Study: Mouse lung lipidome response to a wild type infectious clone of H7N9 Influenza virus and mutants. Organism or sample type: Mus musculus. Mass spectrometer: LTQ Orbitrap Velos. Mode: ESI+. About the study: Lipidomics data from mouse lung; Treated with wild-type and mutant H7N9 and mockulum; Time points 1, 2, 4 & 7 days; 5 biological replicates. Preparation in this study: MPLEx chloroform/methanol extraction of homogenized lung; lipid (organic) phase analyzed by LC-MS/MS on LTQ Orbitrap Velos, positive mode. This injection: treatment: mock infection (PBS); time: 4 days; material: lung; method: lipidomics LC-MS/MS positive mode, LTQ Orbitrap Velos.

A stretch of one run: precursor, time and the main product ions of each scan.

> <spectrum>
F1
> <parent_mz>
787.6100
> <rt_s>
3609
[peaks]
184.002 <100>
185.016 <11>
602.562 <2>
603.586 <4>
689.446 <2>
726.624 <6>
727.591 <31>
728.562 <12>
768.738 <3>
769.723 <11>

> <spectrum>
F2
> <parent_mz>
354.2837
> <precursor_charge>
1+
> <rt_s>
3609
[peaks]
103.064 <100>
175.059 <73>
267.005 <4>
309.219 <2>
337.260 <33>

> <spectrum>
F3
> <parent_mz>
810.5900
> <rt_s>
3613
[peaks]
183.999 <4>
627.563 <17>
750.884 <12>
751.564 <100>
752.487 <3>

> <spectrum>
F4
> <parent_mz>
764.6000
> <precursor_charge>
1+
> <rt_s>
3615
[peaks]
183.999 <100>
184.988 <23>
185.971 <8>
623.612 <9>
639.698 <7>
640.701 <6>
665.610 <3>
721.543 <2>
746.623 <3>

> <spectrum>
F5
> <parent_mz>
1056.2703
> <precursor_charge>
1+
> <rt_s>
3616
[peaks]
250.942 <11>
266.983 <28>
281.091 <34>
325.043 <12>
341.085 <46>
355.118 <100>
371.118 <75>
429.073 <54>
445.191 <70>
503.194 <11>
519.153 <19>
784.764 <8>
800.560 <7>
994.303 <10>
995.656 <15>
996.689 <14>
1038.024 <38>
1038.982 <16>

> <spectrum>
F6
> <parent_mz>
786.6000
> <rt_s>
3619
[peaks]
184.026 <100>
185.084 <5>
601.599 <5>
602.584 <9>
603.634 <5>
624.697 <4>
645.663 <5>
725.674 <6>
726.582 <77>
727.540 <43>
728.588 <2>
767.844 <5>
768.674 <9>

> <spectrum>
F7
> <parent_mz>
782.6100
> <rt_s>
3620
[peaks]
184.056 <7>
364.317 <10>
390.350 <10>
391.365 <9>
392.358 <23>
393.359 <8>
394.372 <3>
419.421 <5>
420.373 <5>
421.378 <5>
422.383 <3>
446.398 <4>
599.591 <9>
641.681 <100>
642.593 <3>
722.666 <16>
723.596 <61>
764.679 <11>

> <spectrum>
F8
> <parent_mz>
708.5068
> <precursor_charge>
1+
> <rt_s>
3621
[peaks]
184.072 <16>
185.076 <4>
383.138 <3>
439.202 <21>
495.264 <100>
551.326 <42>
607.388 <8>

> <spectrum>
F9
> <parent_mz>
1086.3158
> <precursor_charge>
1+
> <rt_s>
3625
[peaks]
281.023 <11>
324.906 <8>
341.018 <11>
355.080 <51>
356.181 <22>
429.167 <32>
430.160 <16>
445.124 <10>
503.213 <26>
504.210 <18>
1026.928 <9>
1028.000 <10>
1035.807 <8>
1038.179 <100>
1051.538 <16>
1052.409 <11>
1068.918 <12>
1069.870 <16>

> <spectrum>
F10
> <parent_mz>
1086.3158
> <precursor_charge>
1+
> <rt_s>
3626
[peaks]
267.048 <12>
280.977 <16>
341.076 <11>
354.992 <55>
371.113 <19>
415.045 <7>
429.038 <45>
445.278 <17>
503.073 <49>
577.045 <20>
747.637 <7>
869.816 <6>
1026.151 <10>
1036.520 <35>
1037.360 <100>
1051.301 <29>
1067.991 <22>
1068.800 <9>

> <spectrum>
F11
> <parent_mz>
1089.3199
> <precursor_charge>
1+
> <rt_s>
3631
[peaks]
281.257 <10>
341.122 <17>
343.101 <12>
355.195 <36>
356.199 <15>
357.106 <22>
358.072 <11>
372.058 <10>
430.261 <14>
431.170 <24>
504.221 <13>
505.229 <18>
506.188 <13>
579.223 <12>
1038.709 <25>
1039.642 <37>
1040.406 <100>
1054.341 <31>

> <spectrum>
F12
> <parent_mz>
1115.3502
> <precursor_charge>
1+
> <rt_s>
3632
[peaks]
281.067 <30>
341.108 <13>
342.969 <12>
355.126 <100>
356.142 <63>
357.099 <43>
415.059 <13>
429.105 <42>
430.177 <35>
431.109 <18>
445.174 <15>
503.147 <34>
504.148 <47>
505.150 <40>
579.211 <13>
1039.163 <90>
1053.326 <26>
1070.646 <26>
